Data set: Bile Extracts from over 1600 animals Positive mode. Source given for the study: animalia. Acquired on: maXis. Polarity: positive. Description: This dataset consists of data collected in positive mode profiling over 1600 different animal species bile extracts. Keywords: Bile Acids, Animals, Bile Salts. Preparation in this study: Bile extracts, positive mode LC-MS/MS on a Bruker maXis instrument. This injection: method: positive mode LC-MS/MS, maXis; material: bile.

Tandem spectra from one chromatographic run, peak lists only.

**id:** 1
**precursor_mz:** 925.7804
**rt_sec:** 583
peak_mz, intensity %
216.9249, 20.1
226.9513, 52.7
347.2574, 15.1
349.2333, 27.7
377.2668, 18.5
643.4844, 15.5
671.5106, 28.4
673.5332, 19.8
921.7410, 20.6
922.7531, 21.4
922.8000, 14.6
923.7581, 49.2
923.8077, 31.6
925.7731, 100.0

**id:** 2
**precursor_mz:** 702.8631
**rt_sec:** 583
peak_mz, intensity %
158.9487, 8.2
158.9679, 29.6
200.9494, 3.5
226.9500, 100.0
227.9432, 3.1
294.9360, 7.0
295.9244, 3.0
298.9549, 3.2
362.8858, 4.8
362.9291, 14.4
430.8311, 3.3
430.9010, 3.4
577.5136, 2.9
699.5064, 5.2

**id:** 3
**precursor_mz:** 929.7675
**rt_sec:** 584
peak_mz, intensity %
216.9225, 4.9
226.9514, 18.0
349.2342, 6.9
351.2267, 4.3
353.2639, 12.0
377.2616, 4.2
647.5029, 4.3
673.5077, 5.6
925.7585, 9.5
925.8132, 4.4
926.7827, 16.0
927.5793, 4.9
927.7575, 34.3
929.7739, 100.0

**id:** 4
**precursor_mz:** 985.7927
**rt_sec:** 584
peak_mz, intensity %
226.9480, 25.1
379.2784, 9.9
409.2782, 15.9
430.9059, 8.5
446.8990, 12.3
703.5746, 7.9
729.5635, 8.1
981.7972, 20.9
982.6613, 7.9
982.7695, 12.0
982.8233, 24.7
983.7249, 8.9
983.7830, 17.4
985.8010, 100.0

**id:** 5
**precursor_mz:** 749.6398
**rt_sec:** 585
peak_mz, intensity %
158.9694, 7.4
200.9545, 7.8
216.9212, 15.1
226.9471, 20.8
270.9548, 6.1
377.2711, 6.0
379.2774, 11.1
381.2106, 6.8
381.2959, 100.0
382.2918, 22.1
746.5279, 8.0
747.5795, 7.8
747.6300, 7.8
749.6483, 60.4

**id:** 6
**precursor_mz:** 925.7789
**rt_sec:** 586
peak_mz, intensity %
216.9307, 22.8
226.9541, 69.5
349.2356, 29.0
351.2457, 14.3
380.9181, 21.4
446.8831, 19.0
642.4963, 21.2
643.4917, 14.4
671.5276, 15.0
789.5342, 14.6
799.6842, 22.7
922.7578, 15.5
923.7490, 37.4
925.7921, 100.0

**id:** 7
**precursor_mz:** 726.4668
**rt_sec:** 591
peak_mz, intensity %
685.4344, 100.0
686.4404, 45.3
687.4413, 12.5

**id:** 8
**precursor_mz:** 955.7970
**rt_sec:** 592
peak_mz, intensity %
158.9674, 6.9
226.9531, 44.1
349.2318, 16.6
351.2509, 8.4
377.2546, 11.2
378.2729, 8.9
381.2567, 8.0
657.5046, 12.0
673.4522, 7.7
699.5603, 6.5
951.7534, 7.2
953.6475, 14.0
953.7820, 47.9
955.7968, 100.0

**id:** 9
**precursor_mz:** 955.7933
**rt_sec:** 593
peak_mz, intensity %
226.9547, 32.6
349.2332, 10.5
351.2556, 8.0
377.2616, 12.9
605.5186, 7.9
657.5209, 9.6
658.5038, 9.9
671.5116, 10.9
673.5508, 8.2
952.7382, 11.4
952.8026, 7.7
953.5988, 8.1
953.7789, 90.3
955.7895, 100.0

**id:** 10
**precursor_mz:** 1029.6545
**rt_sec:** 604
peak_mz, intensity %
158.9143, 6.1
158.9642, 51.7
226.8980, 10.5
226.9530, 100.0
227.9554, 11.1
326.8860, 4.6
365.1301, 6.0
420.8795, 9.7
481.8733, 4.8
825.6165, 6.9
825.6865, 11.2
826.5818, 5.3
1027.7858, 7.3
1027.8369, 7.9

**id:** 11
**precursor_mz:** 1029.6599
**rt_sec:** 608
peak_mz, intensity %
158.9630, 64.6
226.9514, 100.0
243.9330, 4.6
270.9846, 7.5
319.2227, 8.7
360.1550, 5.0
365.1325, 5.0
745.5696, 4.8
825.5690, 9.0
825.6967, 11.1
826.6065, 5.2
827.6449, 5.4
897.7316, 4.7
1026.9067, 4.6

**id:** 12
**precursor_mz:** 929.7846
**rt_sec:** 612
peak_mz, intensity %
321.2201, 8.7
349.2404, 9.7
349.2748, 9.2
351.2485, 11.6
353.2686, 10.4
377.2522, 9.8
643.4802, 10.0
671.5255, 12.8
673.5406, 11.7
925.7714, 30.4
926.7900, 43.5
927.5591, 8.4
927.7726, 34.8
929.7774, 100.0

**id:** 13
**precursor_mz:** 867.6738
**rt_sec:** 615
peak_mz, intensity %
158.9617, 6.3
521.4498, 6.6
523.4671, 8.0
543.4413, 7.5
545.4573, 17.8
549.4819, 6.3
571.4729, 6.8
599.5096, 5.6
799.5333, 9.3
799.6870, 100.0
800.5219, 8.3
800.6873, 63.6
801.6045, 6.4
801.6868, 14.7

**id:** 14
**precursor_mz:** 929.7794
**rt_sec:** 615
peak_mz, intensity %
226.9405, 8.6
349.2344, 9.3
349.2724, 15.5
351.2446, 9.3
353.2546, 10.6
379.2808, 7.4
647.5134, 8.7
799.6929, 9.6
925.7992, 20.6
926.7072, 11.1
926.7833, 31.4
927.6898, 15.9
927.7702, 33.4
929.7828, 100.0

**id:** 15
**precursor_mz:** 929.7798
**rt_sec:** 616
peak_mz, intensity %
226.9527, 6.9
349.2258, 10.1
351.2455, 11.5
352.2544, 7.4
353.2614, 8.7
645.4621, 8.0
645.5085, 6.2
647.5043, 7.2
673.5314, 8.3
797.5784, 6.5
925.7836, 26.9
926.7817, 27.0
927.7585, 30.7
929.7814, 100.0

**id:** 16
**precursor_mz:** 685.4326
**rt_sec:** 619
peak_mz, intensity %
244.9576, 4.1
342.8619, 4.8
685.4294, 100.0

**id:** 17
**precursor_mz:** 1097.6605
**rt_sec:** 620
peak_mz, intensity %
158.9658, 17.1
226.8940, 3.4
226.9524, 100.0
227.9564, 7.8
265.1993, 3.5
294.9375, 25.2
420.8846, 4.0
825.6975, 5.1
826.5118, 3.2
826.7023, 5.0

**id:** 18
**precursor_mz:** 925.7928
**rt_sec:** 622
peak_mz, intensity %
158.9712, 8.6
226.9358, 9.2
313.2776, 7.1
319.2412, 9.9
377.2560, 10.9
615.4819, 8.3
643.5089, 15.8
672.5424, 7.2
673.5463, 8.6
799.6846, 10.5
800.6807, 15.4
923.6792, 8.7
923.7729, 27.0
925.7909, 100.0

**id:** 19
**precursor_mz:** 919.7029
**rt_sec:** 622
peak_mz, intensity %
139.0526, 7.1
226.9541, 8.0
319.2220, 11.9
353.2700, 19.0
548.4872, 8.7
570.4545, 7.2
597.4993, 13.1
661.5339, 10.1
851.7117, 100.0
852.7165, 31.7
853.7319, 10.9
915.7205, 8.1
916.7762, 10.3
917.7725, 40.8

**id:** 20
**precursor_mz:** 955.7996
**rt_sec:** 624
peak_mz, intensity %
226.9493, 12.1
351.2509, 11.5
377.2224, 7.9
377.2524, 8.8
379.2830, 8.7
672.5038, 8.5
673.5320, 11.4
825.7021, 17.3
826.6776, 8.2
952.7317, 9.3
952.8071, 17.1
953.6677, 8.0
953.7755, 34.5
955.8040, 100.0

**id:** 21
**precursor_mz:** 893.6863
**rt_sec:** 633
peak_mz, intensity %
222.0830, 6.3
319.2157, 7.3
352.8919, 6.1
549.4333, 7.9
571.4744, 11.5
641.5170, 6.2
825.6928, 100.0
826.5544, 7.9
826.6154, 7.7
826.6938, 62.7
827.6807, 16.4
827.7125, 17.4
828.7211, 10.8
890.7591, 7.3

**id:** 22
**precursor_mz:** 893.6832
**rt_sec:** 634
peak_mz, intensity %
226.9507, 11.8
347.2550, 10.9
420.8732, 7.6
549.4908, 8.7
569.4606, 9.2
571.4758, 11.1
577.5090, 8.9
599.4987, 10.2
825.5117, 9.1
825.5753, 14.9
825.6955, 100.0
826.6985, 70.1
827.6315, 10.4
827.7112, 19.3

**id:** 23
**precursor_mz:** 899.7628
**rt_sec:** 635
peak_mz, intensity %
216.9245, 11.8
218.9220, 7.5
226.9530, 27.3
264.2515, 6.9
319.2238, 10.2
321.2410, 15.3
347.2046, 7.8
615.4083, 10.3
615.4777, 16.7
641.5176, 13.6
895.7413, 7.6
897.5779, 7.2
897.7512, 57.5
899.7673, 100.0

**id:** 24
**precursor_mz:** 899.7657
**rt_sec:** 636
peak_mz, intensity %
226.9617, 6.8
319.2245, 10.8
321.2374, 39.2
349.2683, 9.8
352.8861, 8.0
577.5158, 10.5
615.4851, 18.0
641.5090, 8.8
643.5402, 14.0
895.7199, 6.8
896.7305, 5.8
897.6374, 12.8
897.7350, 64.5
899.7687, 100.0

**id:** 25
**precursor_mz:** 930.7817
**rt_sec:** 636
peak_mz, intensity %
195.0625, 9.3
226.9416, 15.3
323.2345, 9.9
351.2460, 28.3
353.2809, 12.4
378.8621, 8.4
379.2821, 10.8
642.5236, 9.9
673.5271, 9.4
799.6624, 12.1
926.7795, 33.4
927.7468, 43.1
928.7571, 22.9
930.7686, 100.0

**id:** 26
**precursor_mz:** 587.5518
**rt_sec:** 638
peak_mz, intensity %
587.3166, 7.3
587.4089, 6.3
587.5450, 100.0

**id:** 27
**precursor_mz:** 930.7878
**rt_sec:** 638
peak_mz, intensity %
226.9534, 77.7
321.2103, 16.5
322.2325, 17.4
351.2575, 24.8
353.2598, 17.4
645.4821, 19.4
673.5456, 20.6
799.6840, 21.6
926.7292, 43.2
926.7733, 37.1
927.6675, 35.3
927.7771, 69.8
928.7853, 56.3
930.7872, 100.0

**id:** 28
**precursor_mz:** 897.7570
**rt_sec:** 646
peak_mz, intensity %
226.9511, 7.3
239.2292, 7.2
319.2273, 12.2
321.2406, 34.2
615.4995, 29.4
616.4856, 7.5
641.4822, 12.6
643.5082, 9.6
825.6752, 8.2
825.7316, 7.6
826.6974, 12.9
827.7006, 12.6
895.7399, 9.7
897.7629, 100.0

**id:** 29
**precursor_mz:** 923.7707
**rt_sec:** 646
peak_mz, intensity %
319.2275, 22.6
321.2398, 14.2
322.2438, 8.5
347.2492, 12.9
348.2462, 8.3
362.9062, 8.0
641.5171, 16.4
643.5189, 7.9
667.5229, 11.3
851.7233, 10.7
852.6763, 12.1
852.7236, 16.5
921.7546, 7.5
923.7661, 100.0

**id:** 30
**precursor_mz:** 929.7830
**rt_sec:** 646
peak_mz, intensity %
226.9319, 11.0
226.9558, 14.1
321.2335, 8.6
351.2501, 17.1
645.5042, 12.2
825.7177, 8.0
925.6808, 8.0
925.7394, 25.4
925.7825, 43.4
926.6367, 8.7
926.7891, 73.0
927.6458, 8.4
927.7850, 48.2
929.7867, 100.0
